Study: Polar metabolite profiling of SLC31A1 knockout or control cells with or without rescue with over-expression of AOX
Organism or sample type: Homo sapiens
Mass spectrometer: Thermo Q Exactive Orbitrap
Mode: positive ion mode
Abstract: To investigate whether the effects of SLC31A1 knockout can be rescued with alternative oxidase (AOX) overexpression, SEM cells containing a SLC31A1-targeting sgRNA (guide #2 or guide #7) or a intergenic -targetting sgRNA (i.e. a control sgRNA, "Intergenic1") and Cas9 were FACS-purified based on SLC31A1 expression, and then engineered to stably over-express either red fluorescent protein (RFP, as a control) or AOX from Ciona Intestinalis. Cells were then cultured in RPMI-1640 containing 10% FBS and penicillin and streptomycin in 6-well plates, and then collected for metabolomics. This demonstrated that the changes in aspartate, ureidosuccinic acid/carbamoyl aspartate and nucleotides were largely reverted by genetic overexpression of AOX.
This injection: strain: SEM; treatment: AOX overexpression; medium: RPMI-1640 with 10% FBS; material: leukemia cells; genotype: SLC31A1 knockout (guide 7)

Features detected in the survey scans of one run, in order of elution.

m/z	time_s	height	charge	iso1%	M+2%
499.056	483	3.1e5	-	-	-
501.053	483	2.6e5	-	-	-
448.049	483	2.3e5	-	-	-
342.043	483	2.3e5	-	-	-
721.050	483	1.6e5	-	-	-
269.077	483	1.4e5	-	-	-
146.045	483	1.3e5	-	-	-
503.051	483	1.3e5	-	-	-
285.013	483	1.1e5	-	-	-
658.063	483	1.1e5	-	-	-
79.229	483	9.5e4	-	-	-
363.139	483	9.3e4	-	-	-
354.082	483	8.6e4	-	-	-
79.007	483	8.3e4	-	-	-
152.071	483	8.0e4	-	-	-
446.052	484	3.9e5	-	-	-
193.047	484	2.8e5	-	-	-
359.107	484	2.6e5	-	-	-
707.070	484	2.6e5	-	-	-
497.059	484	2.4e5	-	-	-
285.046	484	2.3e5	-	-	-
179.041	484	2.0e5	-	-	-
177.043	484	1.9e5	-	-	-
602.155	484	1.7e5	-	-	-
442.058	484	1.5e5	-	-	-
393.049	484	1.2e5	-	-	-
482.094	484	1.2e5	-	-	-
287.043	484	1.1e5	-	-	-
383.091	484	1.1e5	-	-	-
203.074	484	8.4e4	-	-	-
660.060	484	8.2e4	-	-	-
556.147	484	8.2e4	-	-	-
254.077	484	8.1e4	-	-	-
304.113	486	3.9e5	-	-	-
315.080	486	2.4e5	-	-	-
112.039	486	2.1e5	-	-	-
291.051	486	2.1e5	-	-	-
167.034	486	2.0e5	-	-	-
336.072	486	1.8e5	-	-	-
333.080	486	1.6e5	-	-	-
233.066	486	1.6e5	-	-	-
261.072	486	1.4e5	-	-	-
287.076	486	1.3e5	-	-	-
168.011	486	1.2e5	-	-	-
158.045	486	1.2e5	-	-	-
334.112	486	1.2e5	-	-	-
139.039	486	1.1e5	-	-	-
140.034	486	8.8e4	-	-	-
423.124	486	7.3e4	-	-	-
420.317	486	7.1e4	-	-	-
436.107	486	6.1e4	-	-	-
164.055	487	3.4e5	-	-	-
142.050	487	3.1e5	-	-	-
192.062	487	2.5e5	-	-	-
258.061	487	2.4e5	-	-	-
147.029	487	2.2e5	-	-	-
214.091	487	1.9e5	-	-	-
176.055	487	1.7e5	-	-	-
106.086	487	1.6e5	-	-	-
375.149	487	1.6e5	-	-	-
374.118	487	1.2e5	-	-	-
273.058	487	1.1e5	-	-	-
290.098	487	1.1e5	-	-	-
323.079	487	9.2e4	-	-	-
313.033	487	8.5e4	-	-	-
185.044	489	2.2e5	-	-	-
160.060	489	2.1e5	-	-	-
214.032	489	1.9e5	-	-	-
308.078	489	1.4e5	-	-	-
192.123	489	1.3e5	-	-	-
572.143	489	1.1e5	-	-	-
173.044	489	9.9e4	-	-	-
358.054	489	9.9e4	-	-	-
228.054	489	8.3e4	-	-	-
268.129	489	7.9e4	-	-	-
346.086	489	7.2e4	-	-	-
218.066	490	2.2e5	-	-	-
188.092	490	1.9e5	-	-	-
513.145	490	1.1e5	-	-	-
410.083	490	1.0e5	-	-	-
243.061	490	9.3e4	-	-	-
331.064	490	6.9e4	-	-	-
216.087	492	3.7e5	-	-	-
357.139	492	2.3e5	-	-	-
666.129	492	1.9e5	-	-	-
232.043	492	1.9e5	-	-	-
305.097	492	1.8e5	-	-	-
407.080	492	1.6e5	-	-	-
227.103	492	1.2e5	-	-	-
424.107	492	1.2e5	-	-	-
516.119	492	1.2e5	-	-	-
148.097	492	1.0e5	-	-	-
241.082	492	1.0e5	-	-	-
146.165	492	9.7e4	-	-	-
72.044	492	9.3e4	-	-	-
242.113	492	8.7e4	-	-	-
230.140	492	8.3e4	-	-	-
341.097	492	8.3e4	-	-	-
175.071	492	7.3e4	-	-	-
323.107	492	6.7e4	-	-	-
332.074	493	4.1e5	-	-	-
270.108	493	2.2e5	-	-	-
146.081	493	1.6e5	-	-	-
205.191	493	1.4e5	-	-	-
329.097	493	1.4e5	-	-	-
123.989	493	1.4e5	-	-	-
303.068	493	1.3e5	-	-	-
402.112	493	1.2e5	-	-	-
134.081	493	1.1e5	-	-	-
203.056	493	1.1e5	-	-	-
399.249	493	9.8e4	-	-	-
243.097	493	9.2e4	-	-	-
359.126	493	7.8e4	-	-	-
162.076	495	3.9e5	-	-	-
347.057	495	2.2e5	-	-	-
387.089	495	7.7e4	-	-	-
361.075	495	7.7e4	-	-	-
165.094	495	7.2e4	-	-	-
279.058	495	6.4e4	-	-	-
379.133	498	1.6e5	-	-	-
314.084	498	7.1e4	-	-	-
178.071	499	3.4e5	-	-	-
266.106	499	2.2e5	-	-	-
314.097	499	1.3e5	-	-	-
628.131	499	1.0e5	-	-	-
143.045	499	1.0e5	-	-	-
340.076	499	1.0e5	-	-	-
222.117	499	8.6e4	-	-	-
346.123	499	7.1e4	-	-	-
343.073	499	6.8e4	-	-	-
160.133	499	6.7e4	-	-	-
455.086	499	6.6e4	-	-	-
294.118	499	6.3e4	-	-	-
237.108	499	6.0e4	-	-	-
204.070	501	2.7e5	-	-	-
366.138	501	1.5e5	-	-	-
349.123	501	1.4e5	-	-	-
376.094	501	1.4e5	-	-	-
231.047	501	1.3e5	-	-	-
346.112	501	1.2e5	-	-	-
584.144	502	1.5e5	-	-	-
348.139	502	1.4e5	-	-	-
288.070	502	1.1e5	-	-	-
275.124	502	7.2e4	-	-	-
432.123	502	7.1e4	-	-	-
318.080	502	4.8e4	-	-	-
338.098	504	2.1e5	-	-	-
88.112	504	1.7e5	-	-	-
274.056	504	1.5e5	-	-	-
431.057	504	7.9e4	-	-	-
205.118	504	7.8e4	-	-	-
328.113	504	7.0e4	-	-	-
274.092	505	3.2e5	-	-	-
332.095	505	2.5e5	-	-	-
138.103	505	6.8e4	-	-	-
391.097	505	5.7e4	-	-	-
174.076	507	3.6e5	-	-	-
333.059	507	1.1e5	-	-	-
512.160	507	9.5e4	-	-	-
446.086	507	8.6e4	-	-	-
328.103	507	8.4e4	-	-	-
157.050	507	8.2e4	-	-	-
124.073	507	7.7e4	-	-	-
390.059	507	6.7e4	-	-	-
218.113	508	3.2e5	-	-	-
107.065	508	3.2e5	-	-	-
78.067	508	3.2e5	-	-	-
292.102	508	3.0e5	-	-	-
196.073	508	1.8e5	-	-	-
524.160	508	1.4e5	-	-	-
394.133	508	1.2e5	-	-	-
595.112	508	9.1e4	-	-	-
540.156	508	6.7e4	-	-	-
412.144	508	6.3e4	-	-	-
157.134	508	6.3e4	-	-	-
395.106	508	6.0e4	-	-	-
156.066	510	2.4e5	-	-	-
363.069	510	2.4e5	-	-	-
358.114	510	1.8e5	-	-	-
196.064	510	9.8e4	-	-	-
157.061	510	8.7e4	-	-	-
385.051	510	8.7e4	-	-	-
293.010	510	7.7e4	-	-	-
401.213	510	7.1e4	-	-	-
435.116	510	6.6e4	-	-	-
556.148	511	8.5e4	-	-	-
157.074	511	8.4e4	-	-	-
216.098	511	8.3e4	-	-	-
362.073	511	6.8e4	-	-	-
293.116	511	6.7e4	-	-	-
141.139	511	5.4e4	-	-	-
293.086	513	3.8e5	-	-	-
176.092	513	3.0e5	-	-	-
227.066	513	3.0e5	-	-	-
244.093	513	1.7e5	-	-	-
424.144	513	1.2e5	-	-	-
144.138	513	8.3e4	-	-	-
161.092	513	6.0e4	-	-	-
138.066	513	4.9e4	-	-	-
110.071	514	4.1e5	-	-	-
